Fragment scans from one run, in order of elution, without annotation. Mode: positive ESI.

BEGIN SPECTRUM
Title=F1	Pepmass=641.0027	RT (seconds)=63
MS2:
  242.9766 330
  300.9445 227
  307.9725 320
  340.9837 327
  358.0489 193
  371.9661 386
  407.9957 212
  477.9736 245
  506.7211 234
  520.0310 323
  546.8633 182
  579.0877 349
  601.9929 865
  602.0388 999
  602.0995 223
  602.9683 197
  602.9990 215
  622.0046 193
END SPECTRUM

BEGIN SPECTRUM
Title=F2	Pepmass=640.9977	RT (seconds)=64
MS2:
  288.9184 90
  328.9999 113
  375.1134 79
  409.9877 136
  412.7301 136
  474.9693 111
  477.9738 67
  529.7527 124
  540.0114 141
  557.9037 90
  562.0060 81
  571.0085 108
  583.0253 94
  601.9454 140
  602.0134 999
  603.0236 165
  630.9976 189
  638.1722 168
END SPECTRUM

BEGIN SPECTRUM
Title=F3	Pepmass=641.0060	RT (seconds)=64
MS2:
  120.0097 335
  219.0026 283
  269.9317 273
  425.0261 324
  435.9576 453
  455.9528 355
  455.9961 299
  458.9707 252
  464.6973 314
  514.8707 355
  517.9893 324
  538.0815 258
  541.9922 283
  554.9277 309
  558.0038 335
  602.0144 999
  602.0622 505
  638.0129 309
END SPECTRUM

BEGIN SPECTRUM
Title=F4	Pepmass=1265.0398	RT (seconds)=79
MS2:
  158.9818 99
  190.9273 111
  293.1429 80
  546.9638 63
  606.6107 50
  614.4894 135
  634.5600 107
  644.0120 999
  645.0290 107
  663.5594 66
  694.3953 153
  735.2737 112
  767.7704 70
  862.6049 77
  988.8541 78
  1028.9120 69
  1094.6207 85
  1166.6617 50
END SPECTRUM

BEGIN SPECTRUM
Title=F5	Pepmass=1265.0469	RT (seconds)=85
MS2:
  297.1343 89
  356.9785 74
  433.7372 83
  470.9619 93
  491.5721 88
  543.8980 106
  563.1826 92
  591.8210 72
  644.0010 999
  644.0843 71
  645.0231 334
  648.5630 83
  799.5001 97
  917.6981 79
  920.8922 88
  921.8818 83
  1138.8470 110
  1169.0369 97
END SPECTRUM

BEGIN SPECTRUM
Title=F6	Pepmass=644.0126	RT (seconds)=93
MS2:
  217.1247 171
  314.2112 98
  332.9232 98
  383.0623 113
  386.9099 123
  412.8945 122
  418.9515 158
  435.9893 108
  476.9658 159
  493.0596 139
  507.9620 199
  538.0493 135
  540.0206 106
  582.0223 284
  602.0321 507
  603.9986 98
  636.9669 99
  644.0047 999
END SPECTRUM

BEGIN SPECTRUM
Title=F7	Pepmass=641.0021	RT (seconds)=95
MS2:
  275.8705 76
  320.9988 76
  363.0367 97
  375.0587 72
  391.2982 84
  435.9856 100
  455.9926 91
  517.9586 78
  519.0075 141
  520.0076 98
  523.0165 63
  538.0075 98
  562.0136 128
  601.8174 70
  601.9348 60
  602.0252 999
  602.9894 103
  603.0357 252
END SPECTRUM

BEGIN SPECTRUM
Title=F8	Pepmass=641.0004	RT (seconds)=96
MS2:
  270.1363 145
  336.0391 203
  338.9973 183
  372.9652 195
  449.2712 134
  464.7669 106
  484.1672 175
  538.0125 124
  540.0159 98
  578.0259 106
  582.0187 163
  602.0217 999
  602.1109 108
  603.0173 267
  605.0300 118
  620.4295 179
  638.0122 130
  640.9985 321
END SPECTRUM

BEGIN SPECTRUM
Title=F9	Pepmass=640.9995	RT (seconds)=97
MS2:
  290.9778 144
  316.0734 106
  318.0690 85
  328.9978 99
  352.9324 119
  457.9797 84
  461.1661 73
  473.4522 85
  521.9877 57
  549.0856 51
  562.0063 87
  573.9611 80
  602.0212 999
  602.9199 64
  603.0399 94
  603.2927 103
  622.0411 75
  638.0291 104
END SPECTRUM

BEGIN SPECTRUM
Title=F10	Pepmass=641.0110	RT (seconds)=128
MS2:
  270.7253 131
  393.9575 160
  421.2163 284
  428.7561 145
  472.9218 229
  480.8582 234
  503.1302 152
  519.9487 129
  536.2792 163
  582.0412 305
  583.0255 171
  601.9834 197
  602.0240 999
  602.1294 216
  603.0256 373
  604.0182 147
  621.2471 242
  639.1337 213
END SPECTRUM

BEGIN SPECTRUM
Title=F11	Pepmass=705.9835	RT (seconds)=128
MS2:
  293.0757 143
  354.1862 145
  498.0528 178
  501.8472 138
  601.9785 343
  602.0260 420
  622.0479 125
  640.9937 176
  643.9427 140
  643.9794 222
  644.0208 999
  645.0532 198
  645.1057 131
  685.9641 210
  686.0476 121
  687.0096 114
  696.0157 193
  705.9935 490
END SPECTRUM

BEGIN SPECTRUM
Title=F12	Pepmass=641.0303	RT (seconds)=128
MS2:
  308.8584 120
  385.1501 102
  419.1575 126
  435.9668 83
  455.9856 201
  471.2550 97
  512.8121 142
  519.9702 95
  540.0633 142
  582.0259 128
  583.1052 154
  602.0152 999
  602.0465 855
  602.4550 120
  603.0379 270
  622.0054 187
  622.9724 106
  637.9594 97
END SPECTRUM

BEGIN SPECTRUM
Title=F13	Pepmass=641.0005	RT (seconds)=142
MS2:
  252.0938 172
  290.0047 191
  310.9713 260
  311.0175 230
  329.9125 175
  396.9670 170
  475.9857 207
  477.9201 228
  560.9047 167
  582.0096 405
  601.9086 363
  601.9552 347
  602.0466 999
  602.1112 249
  603.0415 302
  604.0466 170
  621.9879 199
  641.0024 480
END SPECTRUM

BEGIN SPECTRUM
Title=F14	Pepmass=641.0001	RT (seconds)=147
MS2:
  155.1245 149
  169.1174 103
  223.0968 119
  254.9999 114
  305.1265 125
  358.0191 186
  413.1215 156
  439.1210 90
  477.9719 109
  502.0032 116
  519.0338 122
  538.0383 175
  539.9837 145
  562.0476 119
  602.0209 999
  603.0063 223
  603.0546 239
  622.0572 180
END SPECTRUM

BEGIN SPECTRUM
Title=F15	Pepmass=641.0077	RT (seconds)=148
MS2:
  330.9860 182
  338.9957 107
  354.9889 83
  373.9688 88
  414.9884 129
  440.1362 83
  474.2402 129
  512.4535 111
  538.0037 109
  539.2012 82
  539.9789 92
  544.9000 92
  582.0267 156
  585.8048 87
  601.9201 83
  602.0231 999
  603.0551 354
  616.9739 90
END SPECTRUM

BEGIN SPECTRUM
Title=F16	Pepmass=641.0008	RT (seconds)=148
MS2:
  223.1094 135
  230.0475 120
  298.9669 112
  311.2020 130
  391.9758 107
  430.1155 116
  434.9901 140
  499.9974 127
  538.0564 172
  540.0276 109
  562.9707 116
  594.0650 130
  602.0292 999
  602.1468 107
  603.0720 119
  604.0310 238
  619.2252 120
  641.0090 460
END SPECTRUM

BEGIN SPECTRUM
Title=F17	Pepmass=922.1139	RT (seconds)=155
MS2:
  301.0680 999
  301.1096 809
  302.0919 201
  302.1172 243
  303.0791 100
  305.1033 87
  383.2141 82
  407.1069 90
  431.0414 81
  496.6559 86
  553.4564 82
  577.9722 91
  610.0145 100
  621.3535 101
  621.9642 88
  688.4213 101
  824.0376 93
  922.1172 177
END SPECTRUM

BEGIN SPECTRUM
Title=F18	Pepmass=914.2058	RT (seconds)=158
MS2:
  243.0071 94
  291.9320 90
  293.1765 999
  294.1793 263
  297.1345 100
  303.0775 106
  336.1653 120
  446.9606 107
  455.0966 149
  460.0823 90
  461.5204 108
  495.0173 95
  542.0042 97
  639.7113 143
  644.0154 204
  798.1605 94
  804.0691 126
  827.0396 123
END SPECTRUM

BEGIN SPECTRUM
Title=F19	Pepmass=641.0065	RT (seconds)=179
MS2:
  218.0514 100
  246.0665 106
  343.1055 135
  357.0445 103
  374.0176 115
  393.1378 177
  394.1545 173
  400.0650 147
  453.0698 97
  455.0291 124
  461.1209 102
  597.9901 144
  601.9794 695
  602.0251 999
  602.1134 113
  603.0253 211
  622.0129 102
  641.0093 175
END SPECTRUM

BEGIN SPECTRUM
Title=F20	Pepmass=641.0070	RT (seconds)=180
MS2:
  129.9371 79
  214.0514 91
  220.9435 78
  234.0850 89
  336.9301 87
  353.1390 67
  371.0723 67
  409.0117 71
  487.0870 96
  502.1216 62
  539.9620 141
  542.0120 66
  582.0206 63
  583.0291 73
  601.9334 88
  602.0167 999
  603.0254 121
  603.0560 124
END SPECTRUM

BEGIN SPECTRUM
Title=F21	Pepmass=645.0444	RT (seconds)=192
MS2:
  185.1023 307
  205.0964 337
  317.0691 325
  331.9428 497
  371.1972 290
  375.1532 343
  390.1913 432
  476.9658 390
  484.0438 307
  492.0632 426
  493.0623 331
  549.9832 302
  583.0317 307
  597.1962 414
  601.9848 302
  602.0383 999
  603.0089 313
  643.2599 550
END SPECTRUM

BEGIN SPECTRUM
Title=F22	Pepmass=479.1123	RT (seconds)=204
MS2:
  95.0799 57
  109.0255 102
  139.0500 71
  145.0564 73
  151.0324 66
  165.1009 57
  183.1414 59
  195.1462 57
  285.0802 87
  302.0395 180
  317.0527 999
  317.9897 59
  318.0721 312
  319.0433 57
  319.0934 81
  320.1031 74
  329.1326 69
  421.2308 64
END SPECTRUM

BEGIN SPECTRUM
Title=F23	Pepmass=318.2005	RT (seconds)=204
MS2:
  133.1025 21
  151.0866 21
  173.1106 23
  188.0964 21
  198.1165 38
  198.1539 35
  215.1157 20
  255.2044 26
  257.1588 37
  286.0669 22
  300.1967 999
  300.3120 24
  301.1582 46
  301.1973 159
  301.2326 107
END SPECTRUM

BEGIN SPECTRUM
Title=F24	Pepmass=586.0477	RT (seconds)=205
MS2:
  203.9849 148
  223.0104 180
  248.0550 152
  268.1374 156
  290.9201 154
  301.1663 146
  306.8607 160
  331.1823 146
  331.9592 222
  352.0450 196
  394.9960 148
  405.1057 166
  433.6633 160
  475.9968 190
  496.0138 174
  527.2545 152
  558.0205 999
  558.1639 150
END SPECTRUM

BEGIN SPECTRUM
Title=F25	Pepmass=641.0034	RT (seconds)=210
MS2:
  177.1076 212
  192.0997 182
  204.0981 172
  236.1097 200
  261.1120 175
  318.9687 219
  391.9692 214
  408.9828 203
  428.1315 233
  457.2824 200
  477.9755 172
  487.0567 186
  601.8774 238
  601.9816 370
  602.0349 999
  603.0196 230
  621.1250 177
  641.0005 801
END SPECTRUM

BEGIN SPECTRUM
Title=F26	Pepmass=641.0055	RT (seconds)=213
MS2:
  127.0822 287
  143.0931 177
  248.9870 145
  299.1195 145
  313.1889 185
  315.1144 181
  339.1641 189
  357.0313 142
  375.2279 185
  472.7403 151
  478.0171 153
  501.6620 173
  582.0399 348
  601.6491 169
  601.9838 145
  602.0459 999
  622.0577 271
  624.3221 201
END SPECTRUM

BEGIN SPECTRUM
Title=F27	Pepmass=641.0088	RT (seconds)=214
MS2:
  162.1181 82
  233.0803 102
  246.0781 127
  267.1747 174
  302.1277 84
  331.9532 127
  351.0683 86
  402.0608 108
  433.0839 127
  443.2800 111
  518.0037 121
  540.0203 98
  564.7660 136
  599.1033 110
  602.0343 999
  621.0002 124
  631.0079 144
  638.2559 89
END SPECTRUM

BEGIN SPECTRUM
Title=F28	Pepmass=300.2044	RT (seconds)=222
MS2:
  96.0509 556
  134.9808 500
  135.0711 620
  137.0835 540
  149.0869 765
  151.1133 999
  170.1060 709
  171.0782 717
  176.0794 701
  177.0464 757
  198.1437 685
  198.1645 653
  199.1398 596
  204.0621 991
  258.1440 701
  268.1459 669
  284.1171 604
  298.2631 701
END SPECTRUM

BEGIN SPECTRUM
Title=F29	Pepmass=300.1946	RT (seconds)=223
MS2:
  121.0966 132
  145.0995 153
  161.0688 162
  161.0963 151
  171.1308 121
  175.0520 173
  177.1273 177
  185.0164 234
  189.0845 279
  195.0730 166
  196.1213 190
  197.1091 192
  200.0688 147
  200.1316 155
  202.8773 160
  224.1484 141
  275.0327 213
  300.1922 999
END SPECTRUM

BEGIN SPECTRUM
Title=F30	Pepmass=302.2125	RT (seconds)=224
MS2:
  120.0760 62
  120.0905 60
  131.0707 56
  135.0998 54
  143.0796 62
  171.1173 70
  178.9515 63
  182.1647 56
  187.1002 82
  200.1332 120
  201.1496 65
  239.1835 69
  240.1589 55
  255.1243 60
  257.2085 59
  286.1739 87
  287.2013 58
  302.2111 999
END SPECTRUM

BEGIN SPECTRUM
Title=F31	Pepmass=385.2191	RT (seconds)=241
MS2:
  107.0843 99
  109.0160 156
  122.0599 107
  131.0485 105
  161.0647 118
  175.1118 110
  177.0531 106
  201.0940 172
  202.0995 135
  229.9163 110
  231.0961 127
  236.0544 119
  245.1357 147
  302.1844 138
  307.1622 105
  325.1288 125
  338.3224 136
  385.2180 999
END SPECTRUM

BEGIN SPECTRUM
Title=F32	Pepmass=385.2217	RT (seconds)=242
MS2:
  109.0597 201
  130.0510 165
  131.0912 176
  135.1183 163
  147.0793 178
  177.1042 182
  187.1093 166
  192.0662 153
  197.1390 145
  241.1982 149
  275.2069 212
  279.9957 193
  283.1608 295
  287.1246 155
  292.0875 145
  303.2016 188
  332.2079 197
  385.2179 999
END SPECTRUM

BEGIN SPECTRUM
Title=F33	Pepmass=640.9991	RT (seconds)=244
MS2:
  271.0974 157
  275.1413 181
  392.2018 208
  403.0407 201
  407.1143 254
  414.1811 161
  415.1473 165
  522.0357 183
  530.9420 169
  539.9895 260
  545.2198 165
  590.2313 191
  601.9445 224
  601.9766 344
  602.0468 999
  603.0427 179
  638.9835 171
  639.3708 187
END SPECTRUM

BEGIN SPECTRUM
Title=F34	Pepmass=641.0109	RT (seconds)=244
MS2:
  131.9561 129
  176.1666 127
  241.1040 143
  309.1431 171
  315.1993 142
  371.4573 139
  397.0892 212
  443.0749 139
  445.3215 137
  488.1575 197
  493.3115 160
  581.9993 183
  583.2864 142
  592.1923 140
  601.9489 249
  601.9947 999
  602.0699 235
  602.9669 181
END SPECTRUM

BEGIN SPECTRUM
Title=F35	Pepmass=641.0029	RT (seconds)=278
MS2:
  133.0894 181
  147.0434 171
  167.1148 195
  217.1369 151
  277.1359 181
  310.9884 246
  337.1982 165
  339.1996 161
  440.3432 165
  479.9951 161
  496.0937 155
  505.0902 159
  511.3700 163
  602.0211 999
  602.0847 226
  603.0466 153
  638.9767 161
  640.9988 256
END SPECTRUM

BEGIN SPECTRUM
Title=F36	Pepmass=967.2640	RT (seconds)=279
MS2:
  145.0165 142
  147.0370 199
  177.0570 999
  178.0561 423
  271.0482 110
  287.0657 259
  336.0256 119
  337.0968 114
  343.0270 135
  443.3631 112
  469.1375 134
  586.5317 123
  614.1930 99
  619.6679 119
  622.0204 299
  711.2899 127
  888.2136 104
  918.3511 99
END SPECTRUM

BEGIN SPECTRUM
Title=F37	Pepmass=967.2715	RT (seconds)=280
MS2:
  147.0501 59
  177.0542 268
  322.1119 57
  325.0994 115
  325.1333 50
  337.1428 999
  338.1401 86
  341.0854 65
  386.1081 50
  433.1014 74
  452.1513 50
  521.6154 54
  608.0640 56
  635.6997 82
  640.2120 59
  682.2161 73
  700.1323 62
  895.4440 76
END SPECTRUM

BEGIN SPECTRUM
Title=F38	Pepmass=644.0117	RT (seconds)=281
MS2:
  187.0716 587
  226.1356 120
  227.1510 122
  258.0029 115
  315.1620 999
  316.1663 191
  330.1145 163
  358.0819 120
  376.2149 134
  389.1227 159
  408.1425 135
  417.1295 149
  468.1167 113
  602.0192 298
  604.0525 130
  622.0106 132
  624.1652 110
  644.0052 128
END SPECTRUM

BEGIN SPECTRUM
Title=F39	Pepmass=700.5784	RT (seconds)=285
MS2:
  147.0443 999
  148.0380 167
  201.0035 179
  203.0539 162
  308.0570 230
  333.1493 160
  343.0013 345
  348.1919 155
  361.0208 239
  390.0669 487
  391.0558 218
  399.0712 264
  414.0883 195
  615.0851 378
  622.0176 520
  633.0893 501
  644.0144 457
  651.1628 172
END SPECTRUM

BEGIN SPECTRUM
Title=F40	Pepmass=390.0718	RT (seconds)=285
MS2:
  109.1043 291
  147.0441 999
  201.0552 130
  221.0157 222
  235.0234 141
  280.2698 141
  283.1778 132
  296.1166 127
  314.1822 148
  320.9825 130
  325.0045 422
  326.0163 238
  326.9990 129
  343.0121 546
  361.0305 546
  362.0201 275
  374.2074 129
  379.0329 167
END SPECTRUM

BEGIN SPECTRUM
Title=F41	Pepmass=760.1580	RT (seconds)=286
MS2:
  147.0443 999
  148.0445 177
  239.0744 410
  263.0181 210
  310.0346 180
  313.0766 762
  379.0606 226
  454.9578 235
  477.1054 877
  478.1268 212
  511.0797 212
  535.1388 228
  575.5413 210
  576.5092 239
  615.0341 189
  623.0278 203
  643.9916 221
  721.9420 265
END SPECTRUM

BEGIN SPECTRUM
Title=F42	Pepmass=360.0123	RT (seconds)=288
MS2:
  97.0647 222
  109.1076 273
  121.0602 182
  133.0828 271
  135.1164 212
  145.0531 235
  159.0856 237
  161.1306 205
  162.1235 999
  180.1396 195
  189.1808 174
  231.0072 220
  277.9057 195
  282.2811 201
  293.1385 245
  319.2246 190
  329.1839 176
  331.2162 210
END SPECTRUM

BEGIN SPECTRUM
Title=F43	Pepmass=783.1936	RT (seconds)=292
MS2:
  109.0966 155
  136.1190 122
  147.0448 999
  148.0411 152
  355.0558 133
  359.1166 109
  372.0341 128
  385.2654 131
  421.1841 110
  452.2334 109
  454.2742 100
  480.5162 103
  526.2718 149
  622.0595 130
  623.1272 103
  669.9061 130
  697.3301 100
  751.3373 113
END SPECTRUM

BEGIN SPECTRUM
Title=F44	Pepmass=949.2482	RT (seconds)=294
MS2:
  137.0614 144
  138.0687 80
  147.0409 100
  201.0535 267
  202.0569 135
  242.1639 92
  287.0604 430
  288.0697 99
  305.0736 124
  305.0913 110
  306.0785 106
  306.1067 114
  325.1111 178
  337.1082 999
  338.1052 282
  355.1091 245
  444.1190 82
  642.2491 88
END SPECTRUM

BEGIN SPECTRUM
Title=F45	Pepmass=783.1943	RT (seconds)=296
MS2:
  119.0861 131
  140.9968 147
  147.0446 999
  184.0777 126
  199.0157 137
  203.0697 157
  211.1462 116
  212.9845 139
  247.1640 133
  263.0991 117
  287.0569 129
  306.0493 160
  413.1885 116
  471.1710 123
  478.7621 153
  511.0850 124
  517.9990 153
  546.8016 133
END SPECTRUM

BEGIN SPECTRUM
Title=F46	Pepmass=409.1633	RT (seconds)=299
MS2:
  97.0704 180
  147.0494 157
  175.1558 125
  184.0713 120
  198.0354 174
  225.1571 112
  228.1500 110
  241.1910 139
  270.2235 161
  282.1931 175
  286.1537 118
  300.2081 171
  335.1887 162
  341.2370 290
  349.2154 131
  351.1610 113
  390.2167 115
  409.1609 999
END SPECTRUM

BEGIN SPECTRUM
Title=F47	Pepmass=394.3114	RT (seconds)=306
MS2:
  123.1229 53
  131.0881 53
  163.0327 70
  173.1454 64
  183.1205 55
  193.0969 63
  216.0361 62
  232.0933 70
  232.9282 58
  249.1636 72
  254.1738 55
  258.9750 84
  281.1839 70
  295.2198 56
  310.9924 70
  327.1587 56
  376.6514 71
  394.3125 999
END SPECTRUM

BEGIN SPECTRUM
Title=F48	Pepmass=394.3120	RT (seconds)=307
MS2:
  136.9773 169
  158.1137 148
  241.9362 144
  252.1646 269
  254.2202 129
  270.9690 186
  271.1736 131
  279.9746 175
  289.1219 129
  301.2081 129
  310.0793 146
  313.2094 223
  320.0910 252
  339.1510 131
  352.9326 140
  353.1902 152
  362.2312 156
  394.3097 999
END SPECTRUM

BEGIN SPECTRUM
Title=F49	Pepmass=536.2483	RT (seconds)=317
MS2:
  131.0762 225
  132.0913 192
  143.0777 147
  162.0660 157
  175.0696 148
  184.0697 245
  214.1587 737
  232.1673 185
  263.0967 168
  376.0308 147
  416.1874 358
  416.2231 143
  445.1800 154
  445.2679 154
  476.1816 148
  476.2231 999
  477.2233 229
  478.2354 161
END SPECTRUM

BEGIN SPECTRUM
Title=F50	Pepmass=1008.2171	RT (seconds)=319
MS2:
  224.1196 33
  230.1339 26
  241.1051 29
  254.0781 25
  331.0867 30
  331.1398 33
  409.1643 36
  576.1323 26
  621.9238 45
  622.0299 999
  622.9314 32
  623.0119 107
  623.0563 144
  623.2203 45
  624.0139 26
  791.2100 27
  869.9948 35
  943.8887 29
END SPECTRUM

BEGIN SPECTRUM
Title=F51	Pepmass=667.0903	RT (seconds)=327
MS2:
  119.0896 27
  180.0933 21
  351.9584 23
  358.1924 33
  423.6628 20
  456.9735 21
  475.9909 31
  478.0034 36
  529.3353 23
  539.9620 23
  540.0046 108
  558.0403 27
  608.2859 20
  622.0317 999
  623.0447 207
  624.0398 24
END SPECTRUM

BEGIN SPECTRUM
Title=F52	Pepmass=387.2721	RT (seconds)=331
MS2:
  165.0868 66
  200.2095 79
  211.1518 72
  231.1806 59
  248.9848 73
  258.9834 58
  264.8173 60
  281.0501 83
  305.1189 54
  306.0962 75
  307.0894 37
  335.2032 94
  341.3047 39
  357.1974 104
  357.2177 110
  387.2752 999
END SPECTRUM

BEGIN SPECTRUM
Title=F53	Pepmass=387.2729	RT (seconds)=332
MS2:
  134.0012 69
  136.9196 77
  147.1151 86
  151.0124 71
  151.0842 68
  162.0316 82
  175.0409 75
  181.0301 71
  181.1062 98
  184.1303 89
  210.1284 67
  216.1153 107
  237.0114 74
  285.1933 66
  307.0771 75
  327.1810 74
  348.1787 88
  387.2674 999
END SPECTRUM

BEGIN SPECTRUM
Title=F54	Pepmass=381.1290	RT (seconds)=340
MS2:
  106.0408 35
  109.1030 26
  135.1212 29
  162.9753 19
  183.0962 29
  193.0815 21
  197.1016 26
  217.1579 20
  221.0815 19
  260.2180 20
  262.1356 20
  299.1927 27
  311.2151 26
  313.1624 31
  326.7123 33
  337.1633 21
  376.1223 32
  381.1263 999
END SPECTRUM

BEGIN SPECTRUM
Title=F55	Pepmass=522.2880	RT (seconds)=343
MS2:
  98.1110 117
  98.9898 169
  106.0545 117
  135.1143 159
  147.1105 99
  149.1432 155
  155.0107 116
  155.1494 103
  173.0253 312
  180.1453 106
  225.1061 92
  245.2191 119
  337.2764 999
  338.2782 367
  350.2223 93
  350.2806 120
  365.1671 96
  482.3230 92
END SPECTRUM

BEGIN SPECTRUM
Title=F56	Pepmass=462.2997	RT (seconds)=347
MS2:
  95.0818 137
  107.0844 161
  126.0311 121
  149.1346 131
  161.1010 96
  164.0500 140
  165.0315 397
  182.0564 999
  182.1064 151
  225.0412 111
  304.1841 119
  317.1548 106
  337.2760 302
  392.2992 108
  411.2780 99
  414.9732 124
  432.3275 121
  445.2944 113
END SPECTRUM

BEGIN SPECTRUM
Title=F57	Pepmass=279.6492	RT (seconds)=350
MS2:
  125.0035 126
  130.9991 324
  136.9316 131
  152.8215 123
  162.9552 148
  184.0766 999
  184.8204 149
  192.9628 215
  200.1977 126
  201.0435 146
  210.9859 117
  213.1176 123
  216.9708 166
  228.9799 441
  238.1188 126
  241.1110 134
  245.2229 121
  276.0534 132
END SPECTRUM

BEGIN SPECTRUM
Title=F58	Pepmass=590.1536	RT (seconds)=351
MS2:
  104.1119 339
  121.0280 447
  156.1036 374
  158.0888 335
  161.1310 335
  184.0703 548
  199.1095 311
  208.1316 300
  240.1025 562
  277.2454 283
  280.1588 999
  298.1622 307
  322.1901 349
  337.2158 388
  410.3326 471
  455.1710 293
  568.2922 286
  587.4002 388
END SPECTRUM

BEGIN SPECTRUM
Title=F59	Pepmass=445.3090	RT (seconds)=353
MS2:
  111.0821 528
  114.0817 656
  144.0767 999
  158.1051 542
  199.1537 478
  245.1285 578
  245.1988 435
  261.0641 492
  298.1633 514
  298.2105 578
  319.1886 464
  329.9954 592
  353.2188 549
  369.3081 521
  377.0853 642
  401.2149 442
  441.1263 557
  443.2964 478
END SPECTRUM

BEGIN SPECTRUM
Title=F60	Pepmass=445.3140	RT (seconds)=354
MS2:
  128.0720 905
  135.1054 632
  145.1049 651
  152.8718 622
  165.1456 651
  173.1060 858
  196.1485 679
  221.0520 999
  221.2309 717
  279.1563 585
  348.0224 613
  349.2845 632
  359.2284 783
  382.2988 603
  385.2225 773
  398.1950 924
  398.2485 651
  421.1664 547
END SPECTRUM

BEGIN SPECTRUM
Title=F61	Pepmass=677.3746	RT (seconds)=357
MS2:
  115.0167 74
  240.2359 60
  258.0235 77
  285.2654 66
  291.0476 72
  304.2151 63
  306.1295 68
  325.2015 68
  347.1985 72
  372.1258 81
  385.1948 90
  457.2888 65
  498.7034 70
  515.3263 218
  516.3326 64
  573.0163 92
  602.0376 104
  677.3737 999
END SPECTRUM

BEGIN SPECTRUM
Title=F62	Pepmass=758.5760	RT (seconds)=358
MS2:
  137.1267 130
  161.1327 148
  164.9445 181
  184.0718 999
  297.1935 138
  304.1605 141
  337.1555 147
  369.1494 174
  389.1344 193
  408.1539 148
  414.0240 182
  446.1153 145
  553.0206 181
  575.5015 138
  578.1960 143
  659.0735 140
  673.4906 138
  722.2695 140
END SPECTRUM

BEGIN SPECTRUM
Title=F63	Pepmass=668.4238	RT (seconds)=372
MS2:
  125.0752 54
  187.1064 92
  254.2178 106
  256.1324 112
  264.1940 197
  265.2343 55
  268.1765 63
  282.2118 155
  333.2205 75
  351.2291 84
  395.3022 57
  420.2569 134
  438.2617 143
  491.3270 61
  540.0132 92
  558.0277 54
  622.0380 999
  623.0422 214
END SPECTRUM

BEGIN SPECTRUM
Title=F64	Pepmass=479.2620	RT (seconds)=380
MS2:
  134.9202 74
  140.0324 42
  140.0666 53
  145.0967 57
  155.0809 43
  165.0499 44
  169.1117 45
  195.9281 54
  216.0592 43
  217.2052 45
  218.1758 43
  255.1674 56
  273.2620 48
  315.0316 64
  328.8677 44
  339.2902 85
  408.8225 43
  479.2670 999
END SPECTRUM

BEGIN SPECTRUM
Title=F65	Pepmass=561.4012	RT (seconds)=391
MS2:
  125.0639 968
  131.0922 793
  149.1329 835
  231.1442 536
  235.1573 896
  239.1081 701
  252.1189 587
  253.1324 845
  257.1019 536
  393.3236 999
  394.2474 505
  441.3209 721
  473.2061 556
  479.2463 659
  484.2526 680
  522.1619 587
  531.0524 628
  559.6122 711
END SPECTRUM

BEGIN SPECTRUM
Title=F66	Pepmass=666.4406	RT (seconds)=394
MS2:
  109.1013 39
  184.0303 62
  184.0766 759
  185.0763 61
  265.2000 73
  331.9479 47
  369.0250 39
  377.1485 38
  393.9769 39
  421.1238 41
  428.1813 40
  485.9033 40
  540.0081 57
  558.0207 78
  621.8839 43
  621.9463 58
  622.0323 999
  623.0415 119
END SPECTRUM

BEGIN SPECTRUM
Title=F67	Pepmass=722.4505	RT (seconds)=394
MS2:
  102.0671 111
  131.0810 102
  165.0680 114
  180.1463 105
  184.0770 999
  185.0741 110
  224.1200 120
  241.1998 96
  248.0959 96
  261.2193 120
  291.2348 106
  296.2928 110
  313.1274 98
  353.2002 96
  562.0231 94
  574.4064 131
  578.5528 124
  661.0573 93
END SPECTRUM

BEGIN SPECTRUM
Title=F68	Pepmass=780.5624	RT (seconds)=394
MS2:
  110.0355 126
  156.0380 84
  162.0757 98
  184.0733 999
  185.0838 88
  209.1182 83
  299.2025 87
  311.1392 99
  323.2401 75
  331.1555 84
  343.2079 87
  360.1484 82
  396.2877 76
  405.0844 77
  625.8138 139
  762.5911 80
  777.3127 110
  778.5345 76
END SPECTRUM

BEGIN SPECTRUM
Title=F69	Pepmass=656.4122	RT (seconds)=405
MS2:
  126.1017 220
  155.0073 233
  180.1413 941
  227.1960 239
  243.1995 250
  313.2775 555
  314.2821 241
  334.1395 758
  352.1482 999
  353.1619 282
  481.4085 243
  492.4310 256
  590.3793 429
  595.1670 218
  597.1642 218
  599.1614 416
  599.2911 239
  638.3010 224
END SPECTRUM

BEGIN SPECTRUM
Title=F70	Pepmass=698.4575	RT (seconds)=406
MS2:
  123.1184 114
  141.1056 56
  143.0876 71
  151.0760 69
  161.1346 86
  184.0767 999
  185.0795 153
  193.1220 63
  205.1435 69
  231.1803 60
  256.1220 59
  323.1824 59
  354.1158 71
  425.2140 56
  515.4034 60
  606.4059 77
  664.4507 65
  696.8725 79
END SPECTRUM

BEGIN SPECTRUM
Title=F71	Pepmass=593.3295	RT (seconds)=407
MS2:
  121.0694 37
  149.0592 43
  149.1378 52
  193.1609 34
  216.2683 40
  217.1159 40
  223.0276 39
  233.2285 39
  237.1443 39
  243.2833 46
  286.9803 35
  474.0945 46
  476.2630 46
  527.3126 44
  536.4716 36
  545.3218 67
  547.2935 46
  593.3312 999
END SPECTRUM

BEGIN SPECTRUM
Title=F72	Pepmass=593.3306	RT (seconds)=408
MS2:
  129.0717 78
  165.0941 56
  173.0302 82
  175.1579 78
  183.0397 99
  183.1291 65
  211.1475 80
  227.1361 87
  289.1402 69
  315.1841 82
  329.6563 81
  361.1896 57
  478.3264 70
  482.6596 56
  483.2999 56
  487.1887 67
  531.2668 71
  593.3305 999
END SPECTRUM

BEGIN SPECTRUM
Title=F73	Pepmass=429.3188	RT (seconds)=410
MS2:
  121.1025 157
  175.0746 102
  202.1774 107
  211.1469 109
  231.2170 91
  243.0642 105
  255.1448 125
  262.2532 97
  271.1752 150
  283.2151 101
  313.1957 125
  317.1797 110
  320.0414 104
  327.1573 104
  367.1798 94
  393.1879 87
  410.3519 97
  429.3147 999
END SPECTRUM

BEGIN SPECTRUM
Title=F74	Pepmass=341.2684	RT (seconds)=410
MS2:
  156.0932 987
  157.1039 880
  187.1253 833
  203.0304 381
  232.1856 999
  325.2145 892
  336.9339 393
END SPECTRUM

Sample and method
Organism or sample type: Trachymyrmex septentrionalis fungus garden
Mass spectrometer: maXis
Preparation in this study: Fungus gardens extracted with dichloromethane:methanol 2:1; UltiMate 3000 UPLC, Kinetex C18 1.7 um 50x2.1 mm column, maXis Q-TOF, ESI positive.
Latitude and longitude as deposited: 34.68 N, 78.60 W
Method: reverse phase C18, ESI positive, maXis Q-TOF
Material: fungus garden
Extract: dichloromethane-methanol 2:1
Title: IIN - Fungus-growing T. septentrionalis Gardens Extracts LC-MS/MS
